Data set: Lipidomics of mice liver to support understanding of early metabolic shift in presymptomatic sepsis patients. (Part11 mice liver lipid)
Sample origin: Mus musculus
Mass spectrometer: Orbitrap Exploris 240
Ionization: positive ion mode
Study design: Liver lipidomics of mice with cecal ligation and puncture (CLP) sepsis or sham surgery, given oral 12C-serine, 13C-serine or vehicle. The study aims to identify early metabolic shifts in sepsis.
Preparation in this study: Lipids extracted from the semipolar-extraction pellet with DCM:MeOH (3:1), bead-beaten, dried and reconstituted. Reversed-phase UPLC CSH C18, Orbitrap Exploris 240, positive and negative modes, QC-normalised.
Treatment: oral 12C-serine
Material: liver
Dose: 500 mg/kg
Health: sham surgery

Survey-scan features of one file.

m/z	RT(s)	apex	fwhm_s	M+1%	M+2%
470.369	573	1.6e5	3	-	-
596.574	573	2.6e5	3	-	-
350.893	573	1.8e5	7	-	-
288.922	573	1.7e5	5	-	-
558.422	573	1.4e5	3	-	-
805.066	575	4.8e5	3	-	-
371.240	575	4.7e5	9	-	-
1321.083	575	3.7e5	5	-	-
1320.083	575	2.7e5	5	-	-
282.905	575	2.2e5	6	-	-
540.526	575	7.1e5	7	-	-
597.593	575	3.3e5	6	-	-
716.525	575	2.7e5	5	-	-
583.580	575	1.8e5	3	-	-
1098.011	576	7.1e5	5	64	-
514.395	576	1.5e5	5	-	-
804.566	577	4.5e5	6	-	-
482.405	577	2.8e5	13	-	-
512.416	577	2.2e5	7	-	-
297.082	577	1.9e5	7	-	-
890.538	577	5.6e5	4	-	-
468.389	577	2.6e5	9	-	-
637.480	577	2.4e5	5	-	-
769.555	578	9.0e5	8	-	-
797.084	578	6.1e5	5	-	-
807.572	578	6.0e5	9	-	-
967.566	578	6.0e5	6	80	-
869.653	578	4.1e5	5	-	-
863.566	579	6.9e5	10	72	-
917.556	579	8.6e5	14	-	-
962.538	579	7.6e5	16	-	-
632.524	579	5.4e5	12	-	-
522.514	579	4.8e5	8	-	-
820.551	580	1.0e6	8	48	-
1275.868	580	7.6e5	8	-	-
1214.886	580	6.2e5	9	-	-
227.448	580	4.2e5	5	-	-
930.548	580	4.0e5	8	-	-
1234.372	580	8.8e5	7	-	-
202.647	580	6.3e5	10	-	-
833.534	580	5.5e5	8	-	-
794.602	580	4.6e5	11	-	-
647.456	580	4.1e5	7	-	-
202.775	580	4.0e5	9	-	-
865.639	581	8.8e5	5	66	-
830.501	581	7.4e5	11	-	-
810.098	581	7.1e5	6	-	-
898.566	581	4.3e5	4	-	-
1225.850	582	1.1e6	8	-	-
815.615	582	9.0e5	8	-	-
823.098	582	6.6e5	8	-	-
821.048	582	9.2e5	9	-	-
1237.374	582	8.7e5	5	157	-
1268.869	582	7.7e5	8	-	-
883.687	582	6.8e5	12	-	-
770.605	582	6.3e5	10	-	-
834.087	582	6.2e5	12	-	-
202.898	582	4.7e5	11	-	-
227.450	582	4.7e5	7	-	-
203.154	582	3.1e5	5	-	-
1260.373	583	1.2e6	10	-	-
1234.870	583	1.0e6	8	111	-
202.904	583	6.4e5	10	-	-
1249.375	583	5.6e5	6	-	-
892.543	583	5.2e5	14	-	-
833.638	583	5.1e5	8	-	-
895.559	584	1.2e6	14	-	-
489.757	584	3.1e5	7	-	-
966.560	584	9.5e5	15	72	-
864.071	584	8.1e5	11	-	-
868.654	584	5.9e5	14	-	-
824.555	585	9.2e5	16	50	-
994.559	585	6.8e5	14	-	-
963.541	585	4.5e5	4	-	-
890.538	586	5.8e5	7	64	-
930.547	586	2.9e5	6	-	-
878.578	586	4.3e5	6	-	-
898.567	586	3.7e5	4	-	-
786.524	587	2.7e5	5	-	-
807.573	588	3.6e5	7	-	-
968.562	588	3.3e5	5	-	-
877.577	588	2.3e5	4	-	-
223.064	588	2.3e5	5	-	-
1024.508	588	2.3e5	5	-	-
952.527	588	2.3e5	3	-	-
874.571	588	5.3e5	7	68	-
331.248	588	1.9e5	13	-	-
731.540	588	1.3e5	5	-	-
490.257	588	1.1e5	4	-	-
224.128	589	1.1e6	205	14	-
371.241	589	4.9e5	17	32	-
274.274	589	2.5e5	17	-	-
916.549	589	1.9e5	3	-	-
452.395	589	1.6e5	13	-	-
611.186	589	1.2e5	6	-	-
476.307	589	1.1e5	11	-	-
836.719	590	1.5e5	5	-	-
470.369	590	1.4e5	12	-	-
245.100	590	1.3e5	11	-	-
556.442	591	1.2e5	13	-	-
610.540	592	3.2e5	9	39	-
232.928	592	1.4e5	11	-	-
587.465	592	1.0e6	9	35	10
603.439	592	9.0e5	7	41	12
624.557	592	1.6e5	9	45	-
496.421	592	1.4e5	14	-	-
629.457	592	1.2e5	5	-	-
582.509	593	7.6e5	11	41	9
288.922	594	2.5e5	13	-	-
214.918	594	2.4e5	16	-	-
438.379	594	2.0e5	17	-	-
220.935	594	1.4e5	13	-	-
350.893	596	2.3e5	11	-	-
282.905	597	3.1e5	14	-	-
862.633	598	3.6e5	13	-	-
701.523	598	1.5e5	4	-	-
751.549	599	2.5e5	4	-	-
686.441	599	1.1e5	7	-	-
848.615	600	6.1e5	14	-	-
226.159	600	1.1e5	12	-	-
863.637	600	2.4e5	9	-	-
614.484	600	1.5e5	13	-	-
844.652	601	6.1e5	16	-	-
389.397	601	3.4e5	136	-	-
238.099	601	1.7e5	14	-	-
723.534	602	3.3e5	7	-	-
304.300	602	3.1e5	92	-	-
878.578	602	2.9e5	5	-	-
874.067	602	4.6e5	10	-	-
849.563	602	2.8e5	5	-	-
970.556	603	1.0e6	12	60	-
790.536	603	3.9e5	9	-	-
785.590	603	3.7e5	13	-	-
740.518	603	3.3e5	5	-	-
748.587	604	9.4e5	10	61	-
854.575	604	6.4e5	7	-	-
203.081	604	6.2e5	9	-	-
1202.883	604	5.6e5	8	-	-
1013.565	604	5.5e5	5	-	-
834.551	604	3.6e5	6	-	-
222.112	604	2.6e5	58	-	-
866.543	604	8.8e5	13	66	-
848.557	604	5.9e5	13	-	-
907.556	604	5.6e5	11	-	-
1239.364	604	5.3e5	9	-	-
861.525	604	3.9e5	5	-	-
835.555	604	3.9e5	8	-	-
586.523	604	2.9e5	8	-	-
788.532	605	6.8e5	5	-	-
1263.352	605	6.0e5	6	104	-
794.606	605	5.9e5	8	-	-
841.580	605	5.4e5	10	97	-
1248.366	605	5.3e5	10	101	-
958.531	605	4.8e5	6	-	-
1006.527	605	4.4e5	14	-	-
845.653	605	4.1e5	14	-	-
227.449	605	3.5e5	11	-	-
203.086	605	1.2e6	10	-	-
1232.364	605	7.0e5	9	192	-
1241.355	605	6.7e5	9	78	-
874.571	605	5.5e5	11	-	-
928.530	605	4.8e5	14	-	-
1192.386	605	4.4e5	8	-	-
1264.351	605	4.4e5	3	-	-
1020.538	605	4.1e5	11	-	-
1228.363	605	3.5e5	6	-	-
1237.375	605	3.3e5	7	-	-
1198.374	606	1.0e6	7	147	-
1267.363	606	6.9e5	8	-	-
1239.872	606	6.8e5	8	119	-
906.548	606	6.4e5	12	-	-
1203.386	606	6.2e5	6	-	-
855.575	606	6.2e5	10	-	-
892.545	606	6.2e5	13	-	-
799.093	606	5.6e5	9	-	-
860.697	606	3.9e5	9	-	-
839.569	607	1.2e6	12	101	-
787.479	607	1.2e6	12	-	-
786.451	607	1.1e6	11	-	-
939.542	607	8.8e5	11	-	-
873.560	607	5.6e5	10	-	-
1258.854	607	4.3e5	5	-	-
1262.849	607	4.3e5	7	-	-
440.358	607	2.7e5	6	-	-
1191.887	607	1.1e6	8	-	-
1000.514	607	6.7e5	3	-	-
860.522	607	6.6e5	13	-	-
945.575	607	6.4e5	7	-	-
922.515	607	4.4e5	13	-	-
871.051	607	3.7e5	8	-	-
902.572	607	3.4e5	7	-	-
893.560	608	8.0e5	14	-	-
859.691	608	6.4e5	11	-	-
477.756	608	4.0e5	12	-	-
749.591	608	3.9e5	5	-	-
830.642	608	3.2e5	7	-	-
868.545	609	5.0e5	12	-	-
740.518	609	4.2e5	8	-	-
850.573	610	5.6e5	5	-	-
822.598	610	4.4e5	4	-	-
861.524	610	2.7e5	5	-	-
821.585	611	3.3e5	5	-	-
896.566	611	2.5e5	5	-	-
238.099	611	1.7e5	23	-	-
1399.073	611	4.2e5	6	87	-
554.175	611	1.2e5	15	-	-
514.394	612	1.6e5	5	-	-
223.064	612	1.5e5	17	-	-
686.573	613	7.1e5	9	-	-
1203.972	613	1.4e5	11	-	-
602.447	613	1.3e5	11	-	-
628.194	613	1.3e5	13	-	-
615.487	614	3.4e5	23	-	-
396.332	614	1.3e5	11	-	-
687.576	615	3.4e5	8	29	-
700.587	615	2.8e5	11	-	-
664.586	615	1.4e5	10	53	-
523.451	615	1.2e5	5	-	-
650.572	615	6.5e5	15	46	9
288.922	616	2.8e5	9	-	-
220.935	616	1.3e5	7	-	-
282.905	617	2.8e5	16	-	-
350.893	617	2.2e5	12	-	-
245.100	619	1.4e5	14	-	-
637.481	621	2.2e5	7	-	-
553.407	621	1.5e5	8	-	-
371.241	621	8.8e5	19	-	-
653.452	621	2.2e5	7	57	-
387.215	621	1.4e5	7	-	-
712.586	622	4.3e5	10	-	-
992.737	622	1.6e5	7	-	-
682.361	622	1.5e5	2	-	-
740.222	622	1.1e5	9	-	-
832.581	623	4.8e5	14	-	-
870.601	623	3.3e5	11	-	-
880.504	623	2.6e5	5	54	-
508.582	623	2.5e5	7	39	-
937.461	623	2.2e5	7	-	-
632.525	623	2.2e5	6	-	-
843.478	623	2.0e5	5	-	-
1010.465	623	1.7e5	4	-	-
394.316	623	1.6e5	7	-	-
920.483	623	1.5e5	5	-	-
1006.716	623	1.1e5	3	-	-
813.522	623	6.1e5	16	-	-
858.514	623	1.6e5	8	-	-
926.447	623	1.6e5	7	68	-
753.561	623	1.1e5	4	-	-
331.248	624	3.9e5	11	-	-
236.168	624	3.7e5	17	-	-
867.470	624	3.4e5	5	-	-
337.274	624	2.2e5	8	-	-
864.462	624	2.2e5	7	-	-
825.613	624	1.4e5	3	-	-
419.316	624	1.4e5	5	-	-
701.524	624	1.2e5	8	-	-
718.575	625	1.2e6	9	46	17
689.513	625	6.3e5	10	58	-
705.486	625	5.1e5	9	-	-
771.635	625	4.8e5	10	-	-
631.457	625	4.6e5	24	-	-
1201.270	625	1.6e5	3	-	-
391.285	625	1.2e5	5	-	-
1182.292	625	5.2e5	11	110	-
827.628	625	4.0e5	9	-	-
1194.289	625	3.8e5	11	-	-
942.478	625	3.4e5	17	50	-
814.525	625	2.1e5	7	-	-
470.368	625	2.0e5	6	-	-
1205.278	625	1.9e5	4	-	-
1183.796	626	5.4e5	3	-	-
745.622	626	4.9e5	10	65	-
769.438	626	3.6e5	8	-	-
1193.281	626	3.0e5	8	128	-
833.586	626	3.0e5	9	-	-
807.568	626	2.7e5	10	-	-
773.569	626	2.3e5	3	-	-
1004.444	626	2.1e5	8	-	-
403.754	626	2.1e5	5	-	-
1174.809	626	1.9e5	5	99	-
766.538	626	1.8e5	5	-	-
283.175	626	1.8e5	79	-	-
876.495	626	1.7e5	5	-	-
368.425	626	1.4e5	17	-	-
227.175	626	1.2e5	15	-	-
758.571	627	1.2e6	13	60	-
782.567	627	9.6e5	13	-	-
627.534	627	9.5e5	7	39	-
1171.299	627	8.3e5	7	119	-
784.586	627	5.2e5	14	60	-
836.531	627	4.5e5	11	-	-
734.571	627	4.3e5	8	-	-
936.460	627	4.1e5	16	-	-
772.640	627	3.4e5	11	-	-
452.395	627	2.2e5	27	-	-
227.449	627	1.9e5	12	-	-
716.437	627	1.8e5	11	-	-
871.600	627	1.6e5	8	-	-
203.086	627	7.9e5	10	-	-
476.307	627	2.1e5	3	-	-
572.437	627	1.9e5	18	-	-
778.587	628	4.3e5	9	73	-
628.194	628	2.1e5	9	-	-
1182.792	629	8.3e5	11	-	-
808.508	629	6.2e5	11	30	-
783.572	629	5.0e5	13	-	-
721.506	629	4.3e5	12	-	-
1201.768	629	2.9e5	8	82	-
1204.778	629	2.8e5	10	-	-
591.500	629	2.8e5	9	-	-
829.497	629	2.7e5	12	58	-
824.473	629	2.7e5	13	-	-
735.575	629	2.0e5	9	-	-
372.244	629	1.7e5	18	-	-
338.342	629	1.5e5	10	-	-
769.631	629	6.2e5	11	-	-
890.465	629	2.2e5	11	-	-
432.280	629	1.9e5	21	-	-
796.622	630	8.6e5	10	55	-
1431.000	630	6.8e5	7	90	43
848.508	630	4.9e5	11	-	-
749.548	630	2.6e5	9	-	-
837.531	630	2.5e5	13	-	-
1164.309	630	2.3e5	7	-	-
734.527	630	2.2e5	11	-	-
388.254	630	1.9e5	31	-	-
214.089	630	1.8e5	8	-	-
686.570	630	2.6e5	9	-	-
814.525	630	2.2e5	6	-	-
774.559	630	1.7e5	5	-	-
403.755	630	1.5e5	5	-	-
874.486	631	1.1e6	17	54	-
1370.956	631	5.1e5	10	87	69
828.492	631	2.7e5	14	-	-
748.543	631	2.4e5	16	-	-
523.450	631	1.8e5	13	-	-
694.497	632	1.2e6	11	46	-
842.475	632	3.2e5	16	-	-
849.508	632	3.2e5	12	51	-
371.101	632	2.6e5	180	-	-
1004.445	632	2.6e5	6	49	-
1384.970	632	2.3e5	7	81	-
904.470	632	2.1e5	16	-	-
1275.928	632	1.6e5	3	-	-
926.449	632	1.6e5	6	-	-
818.605	633	2.6e5	4	-	-
851.522	633	3.1e5	5	-	-
821.627	633	2.8e5	15	-	-
710.395	633	1.9e5	3	-	-
387.215	633	1.7e5	7	-	-
245.100	633	1.5e5	43	-	-
816.550	634	4.6e5	10	52	-
1347.884	634	2.2e5	5	114	-
258.098	634	1.9e5	181	-	-
354.285	634	1.5e5	82	-	-
798.630	634	1.3e5	4	-	-
239.149	634	1.7e5	25	-	-
844.474	634	1.3e5	3	-	-
226.159	634	1.3e5	48	-	-
344.228	634	1.3e5	114	-	-
419.316	634	1.3e5	5	-	-
832.516	635	1.8e5	9	-	-
223.064	635	1.3e5	99	-	-
227.175	635	1.2e5	156	-	-
820.622	636	5.3e5	15	-	-
537.535	636	1.8e5	19	47	-
610.626	636	1.3e5	13	-	-
878.522	636	1.2e5	5	-	-
562.518	637	1.6e5	12	-	-
540.452	638	3.8e5	12	40	-
539.447	638	1.3e5	14	-	-
540.535	640	4.6e5	10	35	-
791.614	640	1.9e5	18	-	-
824.616	647	1.1e6	19	50	17
613.481	651	6.3e5	9	64	-
629.454	651	5.3e5	8	35	17
822.637	651	3.3e5	11	45	-
661.553	651	3.3e5	8	-	-
862.631	651	2.6e5	18	53	34
1256.003	651	7.5e5	7	81	34
608.525	651	5.7e5	9	46	-
648.555	651	1.9e5	9	41	-
660.556	651	1.9e5	7	-	-
701.466	651	1.3e5	9	45	-
1229.988	651	1.2e5	6	66	-
912.457	651	1.2e5	11	-	-
371.240	652	4.9e5	14	27	-
782.505	652	2.9e5	11	53	-
816.630	652	2.5e5	11	-	-
706.579	652	1.1e5	9	-	-
690.603	653	6.0e5	10	50	-
675.567	653	3.1e5	9	-	-
337.274	653	1.5e5	8	-	-
1488.102	653	1.5e5	9	-	-
798.061	653	1.4e5	5	-	-
599.504	653	1.1e5	9	-	-
617.514	653	4.1e5	8	40	19
850.489	653	3.2e5	12	56	-
817.645	653	2.1e5	9	56	-
788.518	654	4.2e5	12	43	-
